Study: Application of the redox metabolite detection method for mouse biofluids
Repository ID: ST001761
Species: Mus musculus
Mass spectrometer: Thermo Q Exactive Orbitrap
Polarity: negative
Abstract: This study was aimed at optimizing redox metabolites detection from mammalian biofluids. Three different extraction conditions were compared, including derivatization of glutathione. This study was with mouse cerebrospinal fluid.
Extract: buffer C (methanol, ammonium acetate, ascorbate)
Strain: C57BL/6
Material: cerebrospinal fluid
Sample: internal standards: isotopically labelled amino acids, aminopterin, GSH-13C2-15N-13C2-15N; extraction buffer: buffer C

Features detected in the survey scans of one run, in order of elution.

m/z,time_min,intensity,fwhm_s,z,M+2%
350.892,19.04,2.4e4,14,-,-
340.909,19.06,2.5e4,13,-,-
306.922,19.07,8.7e4,43,-,-
434.843,19.07,8.2e4,9,1,-
394.851,19.07,5.8e4,17,-,-
356.885,19.07,3.9e4,11,-,-
406.881,19.07,3.1e4,9,-,-
388.864,19.07,2.9e4,4,-,-
456.835,19.07,2.8e4,9,-,-
488.829,19.07,2.8e4,11,-,-
346.914,19.07,2.3e4,13,-,-
524.830,19.07,2.2e4,9,-,-
441.846,19.07,2.2e4,6,-,-
458.859,19.07,2.1e4,8,-,-
149.061,19.07,1.9e4,8,-,-
417.855,19.09,6.0e4,14,-,-
408.857,19.09,3.4e4,9,-,-
606.780,19.09,2.6e4,6,-,-
291.895,19.09,1.0e5,9,-,-
364.874,19.09,9.6e4,12,-,-
372.894,19.09,8.0e4,21,-,-
397.860,19.09,7.7e4,11,-,-
344.878,19.09,7.3e4,15,-,-
303.903,19.09,4.6e4,8,-,-
412.886,19.09,4.2e4,17,-,-
444.849,19.09,2.7e4,5,-,-
258.909,19.09,2.3e4,5,-,-
424.853,19.09,2.1e4,5,-,-
452.837,19.09,2.1e4,6,-,-
375.871,19.09,2.0e4,8,-,-
331.894,19.09,2.0e4,6,-,-
311.891,19.11,6.2e4,15,-,-
336.889,19.11,3.5e4,6,-,-
514.824,19.11,2.0e4,8,-,-
450.842,19.12,6.0e4,11,-,-
556.807,19.12,4.3e4,15,-,-
167.038,19.12,3.3e4,11,-,-
338.884,19.12,2.7e4,11,-,-
391.867,19.12,2.5e4,7,-,-
201.113,19.12,2.3e4,17,-,-
370.889,19.12,2.0e4,10,-,-
386.881,19.14,6.6e4,10,-,-
456.857,19.14,3.2e4,9,-,-
662.772,19.14,3.1e4,11,-,-
403.875,19.14,2.9e4,8,-,-
409.867,19.14,2.6e4,14,-,-
674.781,19.14,2.0e4,10,-,-
478.858,19.16,4.9e4,15,-,-
576.803,19.16,3.9e4,9,-,-
629.786,19.17,4.3e4,9,-,-
523.820,19.17,3.9e4,14,-,-
735.753,19.17,3.8e4,9,-,-
503.824,19.17,3.5e4,14,-,-
384.876,19.17,3.0e4,7,-,-
134.047,19.17,2.9e4,15,-,-
651.794,19.17,2.9e4,9,-,-
133.066,19.17,2.2e4,6,-,-
518.850,19.19,2.3e4,17,-,-
439.863,19.19,5.7e4,12,-,-
788.738,19.19,3.9e4,17,-,-
515.831,19.19,3.5e4,9,-,-
333.899,19.19,3.3e4,9,-,-
841.720,19.19,3.1e4,14,-,-
470.838,19.19,2.6e4,11,-,-
213.143,19.19,2.4e4,11,-,-
227.071,19.19,2.4e4,18,-,-
578.815,19.19,2.3e4,14,-,-
462.849,19.19,2.3e4,12,-,-
664.783,19.19,2.3e4,8,-,-
673.770,19.19,2.1e4,5,-,-
540.820,19.19,2.0e4,3,-,-
584.823,19.19,2.0e4,12,-,-
99.009,19.22,1.4e5,47,-,-
894.704,19.22,4.3e4,18,-,-
505.834,19.22,4.0e4,4,-,-
684.781,19.22,3.6e4,11,-,-
821.720,19.22,2.4e4,12,-,-
96.977,19.24,6.0e4,20,-,-
825.397,19.24,5.4e4,23,-,-
609.790,19.24,4.2e4,12,-,-
754.755,19.24,3.9e4,9,-,-
682.771,19.24,3.7e4,17,-,-
858.048,19.24,2.9e4,6,-,-
167.038,19.24,2.8e4,9,-,-
648.120,19.24,2.2e4,5,-,-
249.171,19.24,2.2e4,12,-,-
113.036,19.24,2.1e4,17,-,-
165.997,19.24,2.1e4,24,-,-
631.798,19.24,1.9e4,13,-,-
694.768,19.24,1.9e4,12,-,-
598.810,19.26,3.1e4,6,-,-
792.746,19.27,5.8e4,33,-,-
896.040,19.27,4.3e4,18,-,-
944.696,19.27,3.6e4,11,-,-
843.729,19.27,3.4e4,11,-,-
131.071,19.27,3.0e4,36,-,-
419.867,19.27,2.4e4,21,-,-
169.087,19.29,3.9e4,27,-,-
159.103,19.29,2.5e4,47,-,-
223.134,19.29,2.1e4,9,-,-
825.063,19.32,5.9e4,12,-,-
224.083,19.32,2.8e4,6,-,-
79.865,19.32,2.2e4,20,-,-
125.024,19.32,2.1e4,12,-,-
666.282,19.34,8.0e4,47,-,-
966.016,19.34,1.1e5,27,-,-
686.280,19.34,7.5e4,47,-,-
909.037,19.34,6.6e4,18,-,-
732.429,19.34,5.0e4,8,-,-
161.046,19.34,3.3e4,26,-,-
82.975,19.34,3.0e4,11,-,-
162.967,19.34,3.0e4,6,-,-
133.066,19.34,2.9e4,9,-,-
130.051,19.34,2.5e4,6,-,-
234.158,19.34,2.2e4,18,-,-
103.413,19.34,2.0e4,18,-,-
265.148,19.34,2.0e4,5,-,-
560.818,19.37,5.0e4,8,-,-
966.685,19.37,4.0e4,8,-,-
489.853,19.37,2.7e4,5,-,-
416.899,19.37,2.1e4,8,-,-
139.077,19.37,2.1e4,6,-,-
719.767,19.39,8.4e4,50,-,-
940.693,19.39,4.5e4,6,-,-
178.096,19.39,2.1e4,12,-,-
696.774,19.41,6.8e4,33,-,-
754.087,19.42,1.4e5,41,-,-
348.888,19.42,1.0e5,35,-,-
789.742,19.42,6.6e4,17,-,-
560.317,19.42,6.4e4,38,-,-
860.720,19.42,5.3e4,21,-,-
931.195,19.42,4.9e4,26,2,-
580.313,19.42,3.7e4,6,-,-
241.145,19.42,3.2e4,12,-,-
96.009,19.42,2.7e4,51,-,-
91.638,19.42,2.7e4,51,-,-
221.182,19.42,2.7e4,8,-,-
495.835,19.42,2.1e4,5,-,-
979.347,19.44,6.6e4,20,-,-
803.407,19.44,5.0e4,11,-,-
93.019,19.44,4.5e4,83,-,-
686.781,19.44,4.5e4,43,-,-
295.405,19.44,4.4e4,3,-,-
100.982,19.44,4.4e4,11,-,-
966.350,19.44,3.9e4,11,-,-
153.092,19.44,2.7e4,11,-,-
125.061,19.44,2.6e4,12,-,-
122.033,19.44,2.5e4,8,-,-
244.906,19.44,2.2e4,15,-,-
523.821,19.47,2.8e4,5,-,-
250.940,19.47,2.1e4,14,-,-
402.372,19.47,2.0e4,6,-,-
633.297,19.49,1.1e5,10,-,-
873.717,19.49,6.2e4,50,-,-
158.989,19.49,3.2e4,41,-,-
932.698,19.49,3.1e4,27,-,-
527.330,19.49,2.1e4,4,-,-
767.418,19.52,1.8e5,30,-,-
792.245,19.52,8.5e4,47,-,-
838.396,19.52,8.2e4,35,-,-
825.231,19.52,8.0e4,42,2,-
754.421,19.52,5.9e4,21,-,-
739.763,19.52,5.7e4,44,-,-
845.730,19.52,4.7e4,24,-,-
82.975,19.52,4.3e4,9,-,-
93.018,19.52,3.5e4,8,-,-
314.918,19.52,3.4e4,29,-,-
654.789,19.52,3.3e4,21,-,-
155.071,19.52,2.7e4,14,-,-
169.123,19.52,2.5e4,8,-,-
284.268,19.52,2.2e4,5,-,-
199.134,19.52,2.0e4,12,-,-
368.384,19.54,1.5e5,41,-,-
99.009,19.54,1.2e5,8,-,-
100.002,19.54,1.2e5,36,-,-
803.073,19.54,6.7e4,32,-,-
772.751,19.54,6.6e4,35,-,-
898.210,19.54,6.3e4,47,2,-
116.080,19.54,3.6e4,21,-,-
951.693,19.54,3.4e4,39,-,-
191.020,19.54,2.8e4,15,-,-
580.814,19.54,2.4e4,17,-,-
346.914,19.54,2.4e4,6,-,-
151.076,19.54,2.3e4,12,-,-
86.025,19.54,2.1e4,12,-,-
482.871,19.54,2.0e4,5,-,-
683.443,19.57,1.4e5,32,-,-
314.900,19.57,1.0e5,32,-,-
484.850,19.57,9.4e4,35,-,-
142.983,19.57,6.6e4,32,-,-
256.927,19.57,6.5e4,27,-,-
134.973,19.57,6.2e4,33,-,-
124.972,19.57,5.5e4,38,-,-
188.947,19.57,5.4e4,12,-,-
122.972,19.57,5.1e4,14,-,-
508.836,19.57,4.8e4,24,-,-
100.989,19.57,4.4e4,6,-,-
84.991,19.57,3.6e4,32,-,-
165.973,19.57,2.6e4,23,-,-
152.989,19.57,2.4e4,6,-,-
